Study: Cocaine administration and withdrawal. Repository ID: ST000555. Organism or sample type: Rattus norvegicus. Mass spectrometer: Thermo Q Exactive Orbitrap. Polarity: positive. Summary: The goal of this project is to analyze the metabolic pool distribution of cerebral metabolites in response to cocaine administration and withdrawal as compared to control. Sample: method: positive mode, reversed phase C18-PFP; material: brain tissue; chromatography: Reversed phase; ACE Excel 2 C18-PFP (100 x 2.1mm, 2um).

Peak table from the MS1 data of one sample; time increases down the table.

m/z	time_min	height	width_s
447.3	4.20	3.3e4	2
810.8	4.20	9.0e4	3
687.4	4.20	7.3e4	3
947.9	4.20	6.3e4	3
688.2	4.20	6.0e4	2
453.1	4.20	5.5e4	2
966.6	4.20	4.4e4	3
964.0	4.20	3.5e4	4
361.4	4.20	3.0e4	2
995.9	4.21	7.1e4	3
884.6	4.21	6.3e4	3
879.3	4.21	5.0e4	4
852.0	4.21	4.9e4	3
993.2	4.21	3.7e4	6
966.0	4.21	3.1e4	7
827.5	4.21	3.0e4	6
969.1	4.22	1.1e5	4
972.1	4.22	8.7e4	3
928.5	4.22	7.8e4	3
927.6	4.22	7.2e4	2
960.9	4.22	6.4e4	4
935.4	4.22	5.9e4	4
224.2	4.22	5.8e4	3
806.4	4.22	5.5e4	3
886.7	4.22	5.4e4	4
977.7	4.22	5.4e4	3
882.4	4.22	5.0e4	3
840.7	4.22	3.9e4	2
813.9	4.22	3.6e4	7
462.0	4.22	3.5e4	4
874.2	4.22	3.4e4	3
940.2	4.22	1.2e5	3
928.3	4.22	1.1e5	4
709.6	4.22	8.6e4	2
473.4	4.22	8.1e4	2
806.0	4.22	6.9e4	3
935.9	4.22	6.4e4	3
869.7	4.22	5.5e4	3
949.9	4.22	4.8e4	3
946.1	4.22	4.5e4	4
467.6	4.22	4.3e4	3
826.6	4.22	3.6e4	4
828.0	4.22	3.5e4	3
938.8	4.23	1.1e5	2
871.9	4.23	5.6e4	3
937.9	4.23	4.4e4	4
824.2	4.23	3.5e4	3
932.4	4.24	1.1e5	4
864.6	4.24	1.1e5	2
286.3	4.24	8.2e4	3
872.5	4.24	7.4e4	2
937.3	4.24	4.8e4	3
287.3	4.24	4.4e4	3
488.2	4.24	3.9e4	3
330.1	4.24	3.4e4	6
998.9	4.25	1.0e5	2
731.7	4.25	6.9e4	3
489.3	4.25	5.4e4	2
495.2	4.25	5.2e4	2
495.9	4.25	3.3e4	4
285.2	4.25	3.2e4	5
939.1	4.25	6.8e4	2
294.2	4.25	6.0e4	2
482.4	4.25	5.0e4	3
814.3	4.25	4.6e4	3
390.3	4.25	3.9e4	4
364.3	4.25	3.0e4	3
731.3	4.26	4.5e4	2
944.6	4.26	4.2e4	5
998.2	4.26	3.1e4	5
771.8	4.27	4.6e4	3
497.3	4.28	9.5e4	2
502.9	4.28	7.7e4	3
753.5	4.28	7.5e4	1
510.2	4.28	6.0e4	2
491.4	4.28	5.7e4	2
767.9	4.28	3.0e4	3
771.3	4.28	4.6e4	4
828.1	4.28	3.6e4	4
777.9	4.28	3.2e4	3
760.9	4.28	3.1e4	4
765.7	4.29	6.6e4	2
760.4	4.29	6.1e4	2
391.1	4.29	3.2e4	2
506.1	4.29	3.2e4	3
773.0	4.29	3.2e4	5
781.6	4.29	3.0e4	3
517.4	4.29	8.7e4	2
511.8	4.29	7.3e4	3
505.7	4.29	4.1e4	2
984.2	4.30	1.4e5	2
989.4	4.30	7.5e4	3
993.0	4.30	6.9e4	3
988.2	4.30	6.6e4	4
524.9	4.30	5.7e4	2
518.4	4.30	5.4e4	2
830.4	4.30	5.0e4	3
368.3	4.30	4.6e4	12
768.6	4.30	3.7e4	3
999.7	4.30	3.4e4	3
961.6	4.30	3.4e4	3
994.3	4.31	9.4e4	2
981.0	4.31	7.6e4	3
992.4	4.31	5.3e4	4
955.3	4.31	5.2e4	3
996.2	4.31	4.5e4	3
946.7	4.31	4.2e4	6
997.9	4.31	3.6e4	3
307.2	4.32	7.9e4	3
797.6	4.32	6.4e4	3
532.1	4.32	5.8e4	2
526.3	4.32	4.9e4	3
533.1	4.32	3.9e4	2
950.0	4.32	3.7e4	3
178.0	4.33	9.5e4	3
539.3	4.33	5.6e4	2
520.5	4.33	3.3e4	3
961.0	4.33	5.7e4	4
553.2	4.33	5.0e4	3
782.4	4.33	5.0e4	3
535.4	4.33	4.8e4	4
986.2	4.33	4.7e4	5
774.0	4.33	3.4e4	4
356.3	4.33	3.1e4	2
546.7	4.34	9.2e4	2
547.7	4.34	6.4e4	2
541.1	4.34	5.2e4	2
819.6	4.34	4.0e4	2
394.3	4.35	1.2e5	2
554.3	4.35	4.2e4	2
117.2	4.35	4.0e4	22
964.6	4.35	3.4e4	2
555.8	4.36	7.7e4	2
561.3	4.36	6.9e4	3
938.1	4.36	6.3e4	2
562.5	4.36	5.8e4	2
568.9	4.36	5.6e4	2
380.4	4.36	4.9e4	3
954.7	4.36	3.9e4	5
550.2	4.36	3.4e4	3
943.9	4.37	7.0e4	2
954.2	4.37	4.2e4	2
616.3	4.37	3.6e4	3
441.1	4.37	5.6e4	3
932.6	4.37	4.8e4	3
233.2	4.37	3.5e4	14
576.1	4.38	7.7e4	2
583.5	4.38	6.2e4	2
596.3	4.39	7.9e4	3
416.3	4.39	6.0e4	2
582.6	4.39	3.9e4	4
436.3	4.39	3.6e4	5
453.3	4.39	3.3e4	3
242.0	4.39	9.8e4	2
231.0	4.39	7.1e4	2
590.9	4.39	5.5e4	3
591.7	4.39	4.9e4	2
598.0	4.39	4.5e4	2
784.0	4.39	3.2e4	2
579.5	4.39	3.0e4	2
585.2	4.40	7.7e4	3
214.1	4.40	3.4e4	3
885.6	4.40	3.2e4	3
977.7	4.40	3.1e4	2
987.8	4.41	6.3e4	3
860.3	4.41	4.0e4	2
900.7	4.41	3.0e4	3
962.7	4.41	3.0e4	3
909.0	4.42	1.3e5	2
922.4	4.42	1.0e5	3
463.0	4.42	8.7e4	2
605.5	4.42	7.1e4	2
931.1	4.42	5.8e4	2
452.4	4.42	5.0e4	3
866.1	4.42	4.6e4	3
927.4	4.42	4.0e4	2
928.3	4.42	3.9e4	2
999.6	4.42	3.5e4	5
600.3	4.42	3.3e4	2
478.3	4.42	3.2e4	3
994.6	4.42	3.1e4	3
997.3	4.42	5.5e4	3
989.9	4.42	3.7e4	3
474.0	4.43	9.6e4	2
626.1	4.43	9.4e4	3
614.5	4.43	6.6e4	3
926.9	4.43	4.0e4	4
908.2	4.43	3.3e4	3
991.6	4.43	3.3e4	6
475.3	4.44	4.0e4	4
989.6	4.44	3.3e4	6
144.3	4.44	3.3e4	6
476.4	4.44	3.2e4	4
486.3	4.45	1.4e5	7
485.0	4.45	1.4e5	2
640.6	4.45	1.2e5	1
634.8	4.45	6.5e4	2
992.4	4.45	4.7e4	3
981.0	4.45	4.5e4	4
971.0	4.45	1.2e5	2
